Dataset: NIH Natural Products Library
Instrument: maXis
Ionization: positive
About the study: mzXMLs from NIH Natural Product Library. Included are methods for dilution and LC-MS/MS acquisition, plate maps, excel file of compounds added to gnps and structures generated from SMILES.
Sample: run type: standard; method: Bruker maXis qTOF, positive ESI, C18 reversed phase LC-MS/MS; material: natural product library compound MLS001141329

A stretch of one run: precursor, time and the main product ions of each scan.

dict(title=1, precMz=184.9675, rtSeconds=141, mzs=[96.938, 99.011, 115.967, 116.027, 120.949, 124.972, 128.053, 133.980, 136.954, 172.966, 174.974, 183.091], intensities=[0.391, 0.348, 1.000, 0.513, 0.356, 0.383, 0.391, 0.226, 0.522, 0.356, 0.278, 0.252])

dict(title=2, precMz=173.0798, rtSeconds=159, mzs=[116.931, 118.924, 128.059, 130.076, 146.063, 156.970], intensities=[1.000, 0.691, 0.563, 0.673, 0.764, 0.473])

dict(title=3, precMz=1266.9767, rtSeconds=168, mzs=[345.172, 654.450, 839.440, 892.924, 914.932, 923.567, 983.811, 985.966, 1021.591], intensities=[0.418, 0.358, 0.343, 0.194, 0.507, 0.522, 1.000, 0.433, 0.358])

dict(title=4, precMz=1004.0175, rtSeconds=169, mzs=[152.930, 538.831, 627.768, 641.723, 701.592, 701.745, 771.698, 943.910, 943.979, 944.039], intensities=[0.049, 0.097, 0.388, 0.311, 0.301, 0.379, 0.204, 0.281, 1.000, 0.495])

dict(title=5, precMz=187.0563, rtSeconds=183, mzs=[98.961, 116.951, 119.005, 134.963, 146.991, 171.100], intensities=[0.661, 0.732, 1.000, 0.696, 0.643, 0.554])

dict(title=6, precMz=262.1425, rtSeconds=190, mzs=[96.944, 105.080, 124.113, 140.961, 152.982, 154.018, 156.926, 187.055, 196.941, 198.934, 208.817, 216.939, 250.862, 262.144], intensities=[0.196, 0.510, 1.000, 0.314, 0.353, 0.402, 0.314, 0.510, 0.373, 0.471, 0.245, 0.382, 0.353, 0.353])

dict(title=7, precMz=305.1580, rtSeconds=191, mzs=[136.080, 162.931, 194.888, 204.119, 209.877, 222.910, 257.880, 263.892, 305.162], intensities=[0.312, 0.306, 0.285, 0.250, 0.208, 0.306, 0.222, 0.278, 1.000])

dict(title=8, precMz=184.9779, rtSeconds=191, mzs=[99.971, 113.963, 116.972, 127.906, 128.960, 157.960, 170.912], intensities=[0.657, 1.000, 0.500, 0.451, 0.284, 0.412, 0.294])

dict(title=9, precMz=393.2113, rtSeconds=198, mzs=[130.997, 186.810, 194.985, 243.018, 262.149, 308.903, 321.360, 331.073, 333.925, 334.999, 391.203, 393.214], intensities=[0.307, 0.120, 0.199, 0.157, 0.253, 0.181, 0.307, 0.253, 0.223, 0.283, 0.187, 1.000])

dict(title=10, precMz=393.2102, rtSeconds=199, mzs=[124.115, 141.054, 142.929, 149.020, 197.061, 233.854, 245.117, 254.888, 262.144, 263.152, 264.749, 266.858, 393.209], intensities=[0.412, 0.569, 0.049, 0.255, 0.333, 0.245, 0.255, 0.480, 0.539, 0.235, 0.323, 0.353, 1.000])

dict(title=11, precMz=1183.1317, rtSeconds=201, mzs=[107.968, 124.114, 158.965, 261.984, 262.145, 263.146, 264.154, 495.326, 595.512, 602.096, 759.638, 819.193, 883.648, 1009.928], intensities=[0.153, 0.205, 0.205, 0.120, 1.000, 0.137, 0.157, 0.100, 0.153, 0.197, 0.133, 0.153, 0.108, 0.157])

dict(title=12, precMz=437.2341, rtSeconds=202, mzs=[113.978, 138.826, 211.003, 229.095, 236.905, 260.084, 269.943, 337.137, 337.192, 357.040, 368.873, 382.299, 390.043, 437.240], intensities=[0.382, 0.249, 0.272, 0.237, 0.185, 0.208, 0.243, 0.214, 0.191, 0.243, 0.254, 0.220, 0.370, 1.000])
